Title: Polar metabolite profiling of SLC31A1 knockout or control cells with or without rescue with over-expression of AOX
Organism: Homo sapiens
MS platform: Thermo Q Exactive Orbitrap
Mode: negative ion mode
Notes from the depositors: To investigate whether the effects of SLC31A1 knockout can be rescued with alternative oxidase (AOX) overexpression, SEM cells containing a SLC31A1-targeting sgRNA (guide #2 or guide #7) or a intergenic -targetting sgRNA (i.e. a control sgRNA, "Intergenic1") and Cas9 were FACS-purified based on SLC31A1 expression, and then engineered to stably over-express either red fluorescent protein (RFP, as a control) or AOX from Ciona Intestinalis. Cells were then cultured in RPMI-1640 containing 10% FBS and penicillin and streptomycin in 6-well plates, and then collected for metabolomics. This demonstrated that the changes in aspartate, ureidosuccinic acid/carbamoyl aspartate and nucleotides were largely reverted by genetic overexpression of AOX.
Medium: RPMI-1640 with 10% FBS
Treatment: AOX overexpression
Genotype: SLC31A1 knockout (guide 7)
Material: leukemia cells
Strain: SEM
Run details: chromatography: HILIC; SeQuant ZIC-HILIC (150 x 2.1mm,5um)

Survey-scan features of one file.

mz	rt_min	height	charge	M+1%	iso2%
133.014	10.42	1.5e7	1	5	-
115.004	10.42	1.8e6	-	-	-
123.999	10.42	1.7e6	-	-	-
111.009	10.44	3.5e6	-	-	-
321.047	10.49	2.0e6	1	9	3
179.056	10.49	1.0e7	1	7	1
393.013	10.49	4.6e6	1	12	-
424.026	10.62	6.9e6	-	-	-
415.037	10.62	2.2e6	-	-	-
135.030	10.65	2.2e8	1	5	1
207.015	10.65	4.7e7	1	7	-
105.019	10.65	5.0e6	-	-	-
437.019	10.65	2.0e6	-	-	-
423.023	10.67	5.0e7	-	-	-
422.027	10.67	1.3e7	-	-	-
425.027	10.67	1.7e6	-	-	-
123.999	10.70	2.1e6	-	-	-
379.033	10.77	3.0e6	-	-	-
363.038	10.77	2.2e6	1	12	-
565.050	10.77	1.7e6	1	16	6
145.014	10.80	2.1e6	-	-	-
105.019	10.82	4.8e6	-	-	-
402.996	10.85	4.3e6	1	11	-
123.999	10.93	2.3e6	-	-	-
94.981	11.00	4.6e6	-	-	-
341.073	11.05	2.4e6	1	12	3
118.999	11.11	1.7e7	1	3	-
335.007	11.11	4.5e6	1	11	3
394.966	11.13	6.6e6	1	15	7
145.014	11.13	3.3e6	-	-	-
129.020	11.13	3.1e6	-	-	-
257.982	11.13	2.2e6	-	-	-
88.988	11.13	1.6e6	-	-	-
335.043	11.23	9.6e6	1	11	-
334.047	11.23	2.4e6	-	-	-
267.036	11.33	4.6e6	1	9	2
88.988	11.34	7.3e6	-	-	-
123.999	11.34	2.9e6	-	-	-
425.039	11.34	2.6e6	-	-	-
129.019	11.36	2.8e6	-	-	-
